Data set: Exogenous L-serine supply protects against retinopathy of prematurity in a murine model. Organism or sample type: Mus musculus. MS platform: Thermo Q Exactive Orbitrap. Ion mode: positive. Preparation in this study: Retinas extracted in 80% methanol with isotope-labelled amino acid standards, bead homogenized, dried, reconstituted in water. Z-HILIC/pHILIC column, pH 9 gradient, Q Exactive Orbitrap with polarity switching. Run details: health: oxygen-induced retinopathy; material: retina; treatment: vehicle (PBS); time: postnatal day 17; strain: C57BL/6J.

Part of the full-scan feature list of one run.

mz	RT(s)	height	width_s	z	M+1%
194.1532	597	2.7e4	21	-	-
131.1621	597	2.5e4	20	-	-
263.0815	597	2.2e4	12	-	-
224.0940	599	1.6e5	100	-	-
175.0572	599	5.5e4	8	-	-
212.0632	599	5.3e4	12	-	-
83.0608	599	4.3e4	59	-	-
146.1535	599	3.4e4	19	-	-
271.0913	600	1.8e5	8	1	10
139.0498	600	1.5e5	8	-	-
234.0963	600	7.3e4	8	-	-
243.1078	600	7.1e4	11	-	-
344.0893	600	6.5e4	8	-	-
123.9642	600	5.2e4	62	-	-
93.0577	600	3.8e4	8	-	-
147.0760	600	3.6e4	20	-	-
130.0583	600	3.6e4	5	-	-
174.1118	600	2.8e4	15	-	-
288.2018	600	2.4e4	28	-	-
256.0781	600	2.3e4	5	-	-
162.0755	601	6.2e4	14	-	-
156.0758	601	5.8e4	15	-	-
160.0963	601	5.4e4	11	-	-
275.1338	601	5.3e4	9	-	-
123.0844	601	3.3e4	61	-	-
233.0623	601	2.6e4	22	-	-
219.9946	601	2.6e4	14	-	-
244.1283	603	1.9e5	12	1	10
242.0625	603	1.1e5	7	-	-
132.9644	603	3.4e4	96	-	-
184.0598	603	3.0e4	8	-	-
187.0707	603	3.0e4	7	-	-
119.0855	603	2.7e4	47	-	-
220.0807	604	1.4e5	8	-	-
379.1159	604	4.3e4	8	-	-
70.0657	604	4.0e4	16	-	-
204.0974	604	3.3e4	10	-	-
130.1122	605	2.5e5	5	1	7
203.1019	605	1.4e5	12	-	-
103.9554	605	1.2e5	61	-	-
84.0948	605	8.3e4	12	-	-
242.0059	605	7.5e4	9	-	-
105.9536	605	5.0e4	55	-	-
235.9979	605	3.9e4	7	-	-
297.1468	605	2.9e4	13	-	-
332.0939	607	2.4e5	7	1	10
177.0387	607	2.0e5	8	1	6
144.0652	607	1.8e5	7	-	-
95.0131	607	1.7e5	8	-	-
310.1120	607	1.4e5	9	1	12
102.0553	607	1.3e5	21	-	-
204.0860	607	1.2e5	9	-	-
199.0206	607	1.1e5	9	-	-
192.0494	607	8.3e4	9	-	-
176.0911	607	8.1e4	8	-	-
292.1015	607	7.8e4	9	1	17
326.0949	607	7.6e4	7	-	-
304.1128	607	6.6e4	8	-	-
319.0445	607	6.3e4	10	-	-
141.0179	607	5.9e4	8	-	-
261.0415	607	5.0e4	7	-	-
112.0758	607	4.4e4	10	-	-
129.0182	607	4.1e4	8	-	-
145.0139	607	4.1e4	14	-	-
279.0520	607	3.9e4	8	-	-
82.0656	607	3.5e4	12	-	-
207.0602	607	3.2e4	8	-	-
218.1127	607	2.9e4	14	-	-
231.0967	607	2.5e4	18	-	-
174.0190	607	2.5e4	7	-	-
433.1913	607	2.3e4	5	-	-
284.0787	608	1.1e5	16	1	14
131.0831	608	9.9e4	10	-	-
218.1379	608	7.5e4	12	-	-
105.9538	608	5.6e4	18	-	-
287.0355	608	4.9e4	7	-	-
89.0349	608	4.3e4	16	-	-
276.9977	608	3.5e4	12	-	-
227.1129	608	2.7e4	16	-	-
85.0781	608	2.3e4	9	-	-
98.0604	608	2.3e4	16	-	-
226.0678	608	2.2e4	16	-	-
314.0834	609	2.5e5	8	1	12
84.0672	609	9.9e4	8	-	-
221.0024	609	5.5e4	14	-	-
208.0627	609	5.3e4	10	-	-
330.0573	609	4.7e4	9	-	-
144.9499	609	4.4e4	46	-	-
130.1121	610	1.3e5	9	-	-
298.1135	610	4.6e4	12	-	-
166.0717	610	3.8e4	12	-	-
270.1186	610	3.2e4	19	-	-
178.1067	610	2.4e4	10	-	-
426.0464	613	1.2e5	9	-	-
371.1121	613	8.1e4	13	1	16
370.0507	613	8.1e4	9	-	-
156.0762	613	6.1e4	13	-	-
199.9496	613	2.2e4	8	-	-
121.0317	614	5.0e4	13	-	-
226.0371	616	4.2e4	8	-	-
104.1070	616	4.0e4	5	-	-
255.0577	616	3.7e4	8	-	-
134.0444	616	3.2e4	7	-	-
233.0760	616	3.0e4	5	-	-
248.0192	616	2.5e4	7	-	-
104.0905	617	9.6e4	8	-	-
187.1070	617	3.9e4	14	-	-
208.0267	617	2.5e4	7	-	-
285.0683	617	2.2e4	8	-	-
271.0348	618	1.9e5	8	1	8
203.0477	618	1.4e5	8	-	-
287.0087	618	4.0e4	8	-	-
321.1499	618	2.4e4	10	-	-
172.0598	620	1.6e5	7	-	-
202.0702	620	8.2e4	7	-	-
228.0259	620	5.0e4	7	-	-
230.1126	620	5.0e4	14	-	-
257.5882	620	4.2e4	18	2	27
235.1278	620	3.0e4	7	-	-
333.1042	620	2.5e4	8	-	-
298.1000	620	2.5e4	15	-	-
203.0518	621	1.4e5	12	-	-
265.0841	621	6.0e4	7	-	-
276.1179	621	2.6e4	12	-	-
150.0337	623	1.7e5	10	-	-
275.1590	623	4.5e4	13	-	-
218.0207	623	4.2e4	10	-	-
186.0755	623	3.7e4	15	-	-
243.0941	623	3.5e4	11	-	-
263.0367	623	3.4e4	26	-	-
103.0256	623	3.4e4	10	-	-
290.1586	623	3.3e4	10	-	-
244.0781	623	2.6e4	14	-	-
235.9954	623	2.6e4	8	-	-
219.1331	624	7.1e4	11	-	-
290.1335	624	6.6e4	9	-	-
213.1225	624	5.7e4	21	1	13
294.1184	624	2.5e4	11	-	-
165.0874	624	2.2e4	52	-	-
156.0762	625	7.3e4	16	-	-
235.0599	625	2.2e4	26	-	-
97.9916	627	1.6e5	121	-	-
229.0494	627	1.3e5	19	1	8
174.0326	627	3.4e4	30	-	-
220.0807	627	3.3e4	14	-	-
232.0419	627	2.2e4	20	-	-
121.9661	628	1.3e5	65	-	-
219.0467	628	8.1e4	10	-	-
147.0469	628	6.3e4	11	-	-
407.1093	628	2.5e4	14	-	-
164.0734	630	4.7e4	11	-	-
88.0220	630	4.4e4	17	-	-
211.1045	630	2.7e4	13	-	-
194.0441	630	2.2e4	20	-	-
212.0521	631	2.2e5	7	-	-
140.0372	631	6.0e4	10	-	-
128.0705	631	3.9e4	15	-	-
176.0968	633	7.8e4	8	-	-
176.0134	633	6.0e4	6	-	-
134.0724	633	5.1e4	8	-	-
198.0867	633	4.6e4	8	-	-
134.0170	633	3.9e4	6	-	-
158.0801	633	3.7e4	8	-	-
411.0308	633	3.6e4	8	-	-
111.0554	633	2.9e4	13	-	-
88.0546	633	2.5e4	7	-	-
177.0520	633	2.4e4	7	-	-
74.0242	634	2.5e5	7	-	-
214.0104	634	2.0e5	7	-	-
276.0135	634	1.6e5	7	-	-
70.0293	634	1.5e5	7	-	-
252.0716	634	1.3e5	8	1	9
98.0239	634	1.3e5	7	-	-
220.0184	634	1.2e5	10	-	-
144.0650	634	1.2e5	23	-	-
148.0963	634	1.1e5	14	-	-
373.0841	634	1.1e5	6	-	-
248.1119	634	9.3e4	8	-	-
254.0316	634	7.2e4	8	-	-
389.0492	634	6.8e4	7	-	-
126.0912	634	5.8e4	11	-	-
564.0958	634	4.0e4	6	-	-
277.0883	634	3.8e4	24	-	-
255.0277	634	3.1e4	11	-	-
235.9921	634	3.0e4	8	-	-
395.0654	634	2.8e4	6	-	-
207.0603	634	2.6e4	17	-	-
178.0703	634	2.4e4	22	-	-
406.0961	634	2.3e4	7	-	-
156.0762	635	7.3e4	7	-	-
221.1123	635	5.0e4	11	-	-
367.1422	635	2.8e4	13	-	-
288.0736	638	1.4e5	8	1	11
133.0605	638	8.3e4	6	-	-
270.0631	638	7.4e4	11	-	-
203.1383	638	5.1e4	15	-	-
310.0553	638	4.4e4	8	-	-
126.0218	638	3.1e4	8	-	-
233.1122	639	8.7e4	13	-	-
309.1281	639	3.7e4	13	-	-
70.0761	641	1.2e5	7	-	-
630.0690	641	9.4e4	19	-	-
109.0762	641	4.2e4	8	-	-
166.0856	642	1.0e5	16	-	-
96.0447	642	5.3e4	19	-	-
68.0497	642	4.1e4	8	-	-
184.0267	642	3.9e4	7	-	-
422.0345	642	3.5e4	15	-	-
125.0901	642	3.4e4	44	-	-
74.0725	644	4.2e4	8	-	-
652.0509	644	3.6e4	15	-	-
574.1610	644	2.9e4	15	-	-
186.0753	645	1.3e5	17	-	-
84.5518	645	4.7e4	10	-	-
78.3448	645	3.9e4	15	-	-
683.2952	645	3.1e4	11	-	-
176.0909	645	2.8e4	24	-	-
353.7799	645	2.6e4	14	-	-
88.8582	645	2.6e4	15	-	-
905.6655	645	2.4e4	12	-	-
225.0317	645	2.4e4	13	-	-
219.0180	646	2.5e5	13	1	7
194.0471	646	9.0e4	13	-	-
115.7261	646	8.9e4	13	-	-
80.0499	646	7.7e4	16	-	-
116.4162	646	7.7e4	13	-	-
115.7279	646	7.5e4	12	-	-
405.0081	646	5.9e4	16	-	-
276.1431	646	5.2e4	13	-	-
192.1222	646	4.7e4	8	-	-
625.1140	646	4.4e4	12	-	-
88.4435	646	4.3e4	8	-	-
403.1367	646	3.8e4	15	-	-
126.0547	646	3.4e4	19	-	-
115.5190	646	3.4e4	12	-	-
78.3443	646	3.2e4	11	-	-
100.6291	646	3.1e4	19	-	-
78.3434	646	2.9e4	12	-	-
69.8553	646	2.7e4	8	-	-
236.0695	646	2.6e4	12	-	-
353.7758	646	2.6e4	16	-	-
91.6864	646	2.5e4	10	-	-
88.4428	646	2.4e4	12	-	-
187.1208	646	2.4e4	13	-	-
115.5174	646	2.4e4	15	-	-
78.3142	646	2.3e4	13	-	-
279.5268	646	2.2e4	11	-	-
723.1508	648	1.5e5	12	1	28
98.0603	648	1.1e5	13	-	-
283.1311	648	1.0e5	16	-	-
116.4146	648	1.0e5	12	-	-
68.0500	648	9.0e4	8	-	-
117.0506	648	8.8e4	10	-	-
177.0580	648	8.6e4	9	-	-
124.0883	648	8.2e4	10	-	-
231.1330	648	7.9e4	10	-	-
84.5527	648	6.1e4	10	-	-
88.4440	648	4.2e4	9	-	-
426.9902	648	4.0e4	17	-	-
78.3455	648	3.7e4	14	-	-
133.9738	648	2.8e4	17	-	-
628.9386	648	2.7e4	12	-	-
826.7871	648	2.7e4	11	-	-
279.5287	648	2.7e4	12	-	-
105.0449	648	2.6e4	13	-	-
237.1468	648	2.3e4	6	-	-
187.1221	648	2.2e4	10	-	-
122.0595	649	2.0e5	10	-	-
262.1275	649	1.9e5	14	1	16
121.0874	649	1.0e5	13	-	-
84.5536	649	4.6e4	10	-	-
168.0650	649	3.7e4	15	-	-
221.7939	649	3.4e4	10	-	-
205.0024	649	3.1e4	10	-	-
610.0925	649	3.0e4	16	-	-
133.9754	649	2.8e4	15	-	-
628.9470	649	2.7e4	11	-	-
157.2347	649	2.6e4	12	-	-
462.0793	649	2.6e4	12	-	-
100.6298	649	2.3e4	16	-	-
79.0421	650	5.9e4	16	-	-
170.0111	650	4.0e4	8	-	-
75.0877	650	2.6e4	13	-	-
157.2336	650	2.2e4	21	-	-
122.1084	651	2.1e5	16	-	-
134.0808	651	1.2e5	13	-	-
78.3459	651	2.9e4	5	-	-
88.4447	651	2.9e4	11	-	-
69.8821	651	2.8e4	12	-	-
100.6304	651	2.4e4	10	-	-
582.0597	651	2.4e4	15	-	-
78.3451	653	2.3e4	9	-	-
282.0267	654	1.1e5	14	-	-
300.0371	654	7.0e4	14	-	-
109.0763	654	3.9e4	28	-	-
168.0484	654	3.1e4	15	-	-
184.0202	654	2.8e4	9	-	-
340.0297	654	2.5e4	9	-	-
183.0857	654	2.3e4	11	-	-
377.0546	655	1.6e5	23	1	11
205.0674	655	1.5e5	20	-	-
128.0704	655	6.5e4	13	-	-
258.1074	655	4.5e4	15	-	-
130.0648	655	3.1e4	13	-	-
144.9506	655	2.8e4	23	-	-
157.1330	655	2.5e4	23	-	-
105.9539	657	3.6e4	16	-	-
247.1278	657	3.1e4	15	-	-
172.0663	658	1.0e5	12	-	-
149.0261	658	9.1e4	14	-	-
156.0761	658	8.9e4	9	-	-
393.0285	658	5.7e4	20	-	-
147.0217	658	4.3e4	23	-	-
277.0883	658	2.6e4	20	-	-
542.0664	659	1.9e5	14	1	19
113.1075	659	1.3e5	86	-	-
524.0560	659	8.6e4	12	1	20
308.0899	659	7.7e4	16	1	15
325.0420	659	5.7e4	16	-	-
231.1442	659	5.0e4	12	-	-
246.1438	659	3.5e4	10	-	-
204.0971	659	3.2e4	12	-	-
428.0354	661	1.4e5	14	-	-
86.0605	661	1.1e5	14	-	-
172.0961	661	2.9e4	23	-	-
257.2657	661	2.5e4	23	-	-
232.0819	661	2.4e4	11	-	-
686.0957	662	9.5e4	15	1	24
144.9499	662	2.9e4	35	-	-
246.1074	662	2.6e4	14	-	-
429.2063	662	2.6e4	11	-	-
136.0614	664	1.8e5	12	1	6
346.1233	664	5.0e4	14	-	-
222.0963	664	4.1e4	11	-	-
223.0803	664	2.8e4	14	-	-
162.1118	664	2.5e4	16	-	-
366.1382	664	2.4e4	10	-	-
675.1060	664	2.3e4	10	2	43
406.1305	665	1.5e5	11	1	12
112.0758	665	1.2e5	11	-	-
139.1226	665	5.7e4	126	-	-
188.0366	665	5.7e4	48	-	-
384.1487	665	5.1e4	11	-	-
724.0799	665	4.5e4	12	-	-
422.1042	665	4.4e4	10	-	-
190.1178	665	4.3e4	12	-	-
129.1020	665	4.0e4	14	-	-
280.1016	665	3.3e4	19	-	-
119.0855	665	2.5e4	23	-	-
136.0754	665	2.2e4	21	-	-
197.9876	666	9.4e4	25	-	-
97.0763	666	7.3e4	14	-	-
223.0443	666	7.2e4	26	-	-
213.0973	666	6.2e4	10	-	-
97.0287	666	4.6e4	20	-	-
279.0466	666	4.1e4	11	-	-
132.0764	666	3.5e4	12	-	-
145.0137	666	3.1e4	11	-	-
244.0935	666	3.0e4	15	-	-
144.0781	666	2.8e4	8	-	-
291.0704	666	2.6e4	26	-	-
123.0845	666	2.4e4	21	-	-
228.0969	668	6.8e4	18	-	-
116.0471	668	4.9e4	9	-	-
197.0889	668	3.0e4	10	-	-
199.0430	668	2.4e4	5	-	-
175.1496	668	2.2e4	11	-	-
123.9642	669	5.0e4	27	-	-
214.0136	669	2.4e4	10	-	-
176.1274	670	2.5e5	11	1	9
146.0919	670	2.0e5	10	1	6
203.0517	670	9.9e4	7	-	-
229.0494	670	5.4e4	9	-	-
241.0785	670	4.7e4	5	-	-
123.0402	670	3.4e4	70	-	-
120.0474	670	2.8e4	22	-	-
250.9867	670	2.8e4	27	-	-
132.0945	670	2.7e4	25	-	-
281.0473	670	2.6e4	8	-	-
202.0701	672	9.8e4	11	-	-
156.0649	672	5.5e4	8	-	-
160.1074	673	1.2e5	13	-	-
103.9553	673	8.3e4	13	-	-
233.1058	673	6.3e4	10	-	-
90.0553	673	5.3e4	11	-	-
223.1036	673	5.0e4	11	-	-
88.0761	675	8.6e4	38	-	-
112.9999	675	3.7e4	14	-	-
148.0035	676	2.3e5	38	-	-
295.0947	676	7.3e4	9	-	-
120.1018	676	2.6e4	7	-	-
83.0608	678	2.1e5	11	-	-
252.0342	678	1.3e5	8	-	-
127.9908	678	6.8e4	25	-	-
634.5924	678	5.6e4	13	-	-
96.0811	678	2.8e4	32	-	-
270.0089	678	2.7e4	12	-	-
92.1709	678	2.5e4	10	-	-
627.0813	679	2.6e5	17	-	-
190.1065	679	1.8e5	15	-	-
